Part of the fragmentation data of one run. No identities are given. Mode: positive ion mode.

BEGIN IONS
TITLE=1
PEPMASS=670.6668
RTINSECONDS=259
199.1076 7
199.1793 12
227.1754 34
256.1291 5
274.1394 100
275.1431 13
284.1967 5
298.2118 76
299.2155 11
369.2842 18
373.2063 8
397.2796 20
398.2821 5
405.7560 10
END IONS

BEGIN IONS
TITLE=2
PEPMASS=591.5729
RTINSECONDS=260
155.0817 3
185.1286 8
217.1322 3
242.1130 7
245.1276 3
260.1235 100
261.1267 13
262.1276 3
287.1749 2
302.1488 4
332.1952 7
407.1912 20
408.1956 6
429.2511 3
END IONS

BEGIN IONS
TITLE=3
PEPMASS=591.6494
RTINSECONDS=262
155.0827 3
185.1285 6
242.1129 4
245.1289 4
260.1234 100
261.1273 14
302.1506 3
332.1984 5
405.7563 14
406.2575 11
406.7600 4
407.1907 21
408.1942 9
433.1140 5
END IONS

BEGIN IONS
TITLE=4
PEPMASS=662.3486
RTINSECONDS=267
177.0880 4
242.1147 6
260.1231 6
265.1212 4
313.1480 8
331.1605 100
332.1645 18
332.1977 6
344.1609 5
478.2288 22
479.2347 11
480.2361 4
573.3127 7
662.3458 7
END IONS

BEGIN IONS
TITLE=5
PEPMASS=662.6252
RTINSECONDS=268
185.1299 6
234.1057 5
242.1125 8
313.1493 10
331.1604 100
332.1629 17
333.1613 4
460.2175 6
478.2275 17
479.2319 8
486.2740 4
573.2981 4
575.9292 5
627.8633 4
END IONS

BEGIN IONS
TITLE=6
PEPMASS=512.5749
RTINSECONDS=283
185.1267 4
199.1798 28
200.1843 7
213.1589 4
215.1387 9
227.1750 77
228.1793 13
283.1434 9
284.1936 5
298.2116 100
299.2145 19
369.2847 9
370.2874 5
397.2774 5
END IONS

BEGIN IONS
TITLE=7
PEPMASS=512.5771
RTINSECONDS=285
199.1798 32
200.1844 6
215.1379 9
227.1746 100
228.1765 15
283.1409 4
284.1961 8
298.2119 93
299.2151 23
369.2828 12
397.2808 12
398.2807 6
408.2125 4
426.2521 5
END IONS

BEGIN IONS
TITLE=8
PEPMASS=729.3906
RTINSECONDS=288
256.1305 11
298.1770 11
327.2013 22
355.1964 34
356.2000 9
426.2321 21
426.2682 23
454.2649 28
455.2711 8
525.3004 34
526.3024 14
554.3552 8
630.3207 25
729.3882 100
END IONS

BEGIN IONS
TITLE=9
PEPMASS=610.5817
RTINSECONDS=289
199.1075 16
217.1335 7
227.1018 47
277.1177 23
295.1256 17
298.1359 8
350.1705 11
374.9165 7
392.1794 100
393.1843 15
437.2430 7
463.2127 10
569.2838 10
585.7953 8
END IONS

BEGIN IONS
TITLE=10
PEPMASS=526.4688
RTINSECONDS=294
191.1173 27
199.1082 21
219.1119 14
227.1024 66
242.1866 29
277.1179 23
347.1919 44
372.7005 15
373.2002 14
374.1698 76
375.1717 18
417.2217 100
417.7232 44
487.2503 16
END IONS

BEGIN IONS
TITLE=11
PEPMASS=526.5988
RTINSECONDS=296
191.1175 30
199.1071 32
219.1123 23
227.1017 73
242.1858 23
277.1183 21
347.1902 40
372.6992 31
374.1689 85
375.1741 20
417.2220 100
417.7231 47
418.2247 19
487.2529 21
END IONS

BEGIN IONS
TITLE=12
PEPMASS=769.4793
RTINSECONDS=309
199.1816 5
227.1750 13
276.1547 9
298.2110 41
299.2147 10
355.1964 5
369.2839 6
373.2068 100
374.2101 20
375.2123 5
397.2794 15
398.2827 5
472.2741 10
769.4781 21
END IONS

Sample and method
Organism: Sorangium cellulosum
Acquired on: maXis 4G
Preparation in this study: Culture extracts (pools of three biological replicates) and medium blank extracts; LC-MS on maXis 4G qTOF, auto-MS2 versus SPL-MS2 acquisition.
Sample: extract: culture extract; method: SPL-MS2; medium: H medium; strain: So ce38
Data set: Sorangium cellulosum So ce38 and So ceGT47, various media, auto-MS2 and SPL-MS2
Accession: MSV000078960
